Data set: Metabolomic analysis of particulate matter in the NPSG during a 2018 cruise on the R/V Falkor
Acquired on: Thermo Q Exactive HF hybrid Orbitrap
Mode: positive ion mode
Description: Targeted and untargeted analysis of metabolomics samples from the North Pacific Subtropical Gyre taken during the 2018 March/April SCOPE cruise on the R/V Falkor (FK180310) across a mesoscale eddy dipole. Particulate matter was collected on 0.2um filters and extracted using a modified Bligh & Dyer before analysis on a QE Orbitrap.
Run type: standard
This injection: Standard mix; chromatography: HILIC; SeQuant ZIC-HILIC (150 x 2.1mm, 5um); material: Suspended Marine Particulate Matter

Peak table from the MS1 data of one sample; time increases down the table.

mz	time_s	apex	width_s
152.047	707	3.9e4	15
104.908	707	3.8e4	21
178.123	707	3.6e4	29
272.052	708	7.3e4	14
100.087	708	4.8e4	33
86.072	708	4.8e4	57
169.134	708	4.6e4	189
143.107	708	3.6e4	7
364.197	708	3.6e4	10
107.061	708	9.3e4	19
151.035	708	5.2e4	198
185.056	709	5.1e4	9
128.107	709	4.9e4	8
130.098	709	4.5e4	19
112.084	709	4.3e4	67
195.088	709	4.3e4	14
129.066	709	4.1e4	11
251.128	709	3.7e4	7
207.018	711	5.6e4	55
183.032	711	5.5e4	11
258.134	711	4.8e4	20
179.143	711	4.5e4	28
227.273	711	3.8e4	24
207.102	711	3.5e4	9
302.196	711	3.5e4	7
95.546	712	7.4e4	71
232.984	712	5.7e4	107
354.978	712	4.0e4	13
147.117	712	3.6e4	5
88.022	713	4.6e4	22
167.071	713	4.6e4	15
228.123	713	4.4e4	21
85.065	713	3.8e4	21
242.139	713	3.5e4	7
142.086	713	3.3e4	6
270.066	714	3.9e4	6
216.123	714	2.9e4	9
500.949	715	4.9e4	13
302.160	715	4.5e4	7
98.069	715	4.3e4	62
156.991	715	4.1e4	6
97.040	715	3.6e4	6
228.019	715	3.6e4	7
350.181	715	3.4e4	10
278.212	715	3.2e4	14
235.913	716	8.8e4	297
83.039	716	4.8e4	28
153.127	716	4.1e4	45
152.107	716	3.9e4	16
167.093	716	3.4e4	10
111.067	717	5.6e4	350
100.087	717	5.2e4	282
416.555	717	5.6e4	20
195.088	717	4.4e4	16
142.123	718	4.7e4	20
168.102	718	4.3e4	148
163.133	718	4.3e4	60
85.065	718	4.0e4	30
180.102	718	3.7e4	14
192.954	718	3.4e4	12
306.155	718	3.4e4	5
332.207	719	3.8e4	21
649.883	719	3.7e4	15
302.196	720	3.8e4	11
142.035	720	3.8e4	16
83.050	720	3.6e4	9
245.139	720	3.4e4	18
80.980	720	3.4e4	14
107.050	720	3.2e4	10
499.952	721	4.0e4	16
263.036	721	4.0e4	7
223.056	722	9.5e4	11
273.119	722	6.9e4	15
123.111	722	6.8e4	13
146.129	722	4.4e4	10
290.269	722	3.9e4	19
95.050	723	8.6e4	27
454.961	726	5.1e4	97
128.082	726	3.5e4	9
108.081	726	3.3e4	6
96.958	727	4.9e4	20
101.108	727	4.7e4	56
248.032	727	7.5e4	59
152.107	727	4.1e4	15
97.040	727	3.9e4	15
134.118	728	3.6e4	15
177.091	728	3.2e4	11
140.107	728	3.0e4	8
198.149	728	2.9e4	13
178.123	729	3.8e4	17
420.259	729	3.2e4	8
306.155	729	2.9e4	9
647.884	730	4.5e4	24
496.918	730	4.0e4	10
183.036	730	4.0e4	15
228.123	730	3.9e4	22
253.965	730	3.5e4	10
207.138	730	3.1e4	6
304.027	731	6.0e4	15
353.981	731	4.3e4	7
316.000	731	4.0e4	15
243.027	731	3.6e4	5
83.050	731	3.4e4	13
129.066	731	3.3e4	18
162.984	731	3.3e4	8
149.082	731	3.1e4	5
376.233	732	5.1e4	166
277.199	732	4.7e4	56
171.959	732	4.5e4	20
151.123	732	3.5e4	8
291.031	732	3.0e4	6
244.154	733	5.2e4	223
251.051	734	7.2e4	14
99.532	734	4.5e4	18
258.134	734	4.4e4	30
167.093	734	3.6e4	7
140.067	734	3.3e4	12
202.108	736	4.3e4	16
229.107	736	4.0e4	21
228.232	736	3.3e4	8
199.169	737	3.5e4	8
273.133	737	3.6e4	8
334.222	737	3.1e4	8
253.180	738	3.5e4	30
270.279	738	3.3e4	6
130.967	739	4.8e4	31
202.180	739	4.4e4	50
85.077	739	3.5e4	11
128.954	739	3.5e4	6
83.086	739	3.2e4	18
95.049	740	7.5e4	12
154.948	740	2.9e4	25
157.028	741	7.1e4	152
130.098	742	4.6e4	16
341.196	742	4.3e4	10
137.984	742	3.5e4	22
163.098	742	3.2e4	9
207.018	742	3.1e4	4
438.998	743	4.5e4	28
228.232	743	3.6e4	20
245.138	743	3.5e4	8
299.149	743	3.3e4	6
244.191	743	3.2e4	6
178.083	743	3.0e4	9
126.091	743	3.0e4	7
122.968	744	7.9e4	35
183.036	744	4.2e4	10
382.244	744	4.0e4	8
415.982	744	3.5e4	7
227.271	744	3.5e4	36
128.107	744	3.1e4	24
445.558	745	7.7e4	19
542.940	745	4.1e4	17
228.019	745	3.2e4	5
132.066	745	3.0e4	12
96.081	746	3.9e4	31
142.086	746	3.5e4	5
179.143	746	3.8e4	34
83.050	746	3.8e4	5
105.066	746	3.4e4	14
177.091	746	3.1e4	9
411.989	748	7.2e4	51
273.133	748	3.6e4	5
231.123	748	3.4e4	7
233.981	749	7.3e4	194
207.073	749	3.7e4	23
112.062	749	3.6e4	4
115.123	750	3.9e4	6
178.123	750	3.5e4	10
96.056	750	3.3e4	8
114.103	750	3.3e4	14
90.055	750	3.3e4	13
122.689	751	4.7e4	47
123.394	751	4.5e4	21
85.077	751	4.2e4	8
167.050	751	3.9e4	13
74.072	751	3.8e4	15
239.164	751	3.6e4	36
93.041	752	4.6e4	58
396.037	752	4.4e4	57
119.036	752	4.3e4	59
83.039	752	4.2e4	48
192.954	752	4.1e4	21
245.139	752	3.7e4	5
129.066	752	3.6e4	15
72.045	752	3.6e4	5
145.934	752	3.3e4	9
95.050	753	7.7e4	15
138.066	753	4.1e4	54
352.197	753	3.8e4	45
149.133	753	3.3e4	46
97.040	754	4.4e4	35
648.885	754	3.6e4	13
183.032	755	4.7e4	15
160.097	755	4.2e4	14
142.035	755	4.1e4	38
108.081	755	4.0e4	15
128.082	755	3.6e4	17
137.060	755	3.5e4	66
152.047	756	4.0e4	46
